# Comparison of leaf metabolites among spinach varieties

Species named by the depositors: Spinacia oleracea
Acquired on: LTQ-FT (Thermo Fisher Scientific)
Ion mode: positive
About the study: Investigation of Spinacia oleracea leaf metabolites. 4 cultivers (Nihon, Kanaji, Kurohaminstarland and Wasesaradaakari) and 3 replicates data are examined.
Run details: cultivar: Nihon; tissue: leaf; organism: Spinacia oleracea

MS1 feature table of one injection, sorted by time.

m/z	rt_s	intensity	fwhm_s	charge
376.038	2375	3.0e5	16	-
540.612	2377	9.8e4	658	-
478.292	2388	6.0e4	11	1
415.211	2414	3.3e5	12	1
432.238	2414	3.3e5	10	1
520.339	2414	1.8e5	14	1
846.442	2414	9.4e4	9	1
790.242	2414	6.4e4	15	1
1023.485	2414	6.3e4	12	1
446.253	2414	5.7e4	17	1
378.035	2421	2.3e5	39	1
515.321	2427	5.8e4	10	-
532.348	2429	8.5e4	11	1
376.038	2454	2.8e5	88	-
520.339	2458	1.6e5	13	1
532.348	2465	1.4e5	12	1
515.321	2465	1.3e5	10	1
378.035	2472	2.4e5	17	-
583.414	2473	2.1e6	11	1
376.038	2473	2.9e5	11	-
584.427	2473	7.3e4	12	1
291.708	2473	6.1e4	11	2
599.409	2473	5.3e4	14	1
378.035	2491	2.2e5	12	-
235.181	2494	1.6e5	7	-
380.032	2496	6.8e4	28	-
454.292	2505	9.5e4	13	1
235.180	2507	1.9e5	99	-
540.946	2511	8.1e4	89	-
378.035	2514	2.3e5	30	-
376.039	2526	2.6e5	17	-
380.032	2528	7.7e4	35	-
378.035	2532	2.4e5	13	-
376.038	2534	3.0e5	57	-
378.035	2554	2.6e5	18	-
378.035	2560	2.9e5	14	-
235.180	2562	2.1e5	49	-
377.041	2562	5.5e4	20	-
954.565	2572	6.7e4	121	1
235.180	2574	2.0e5	22	1
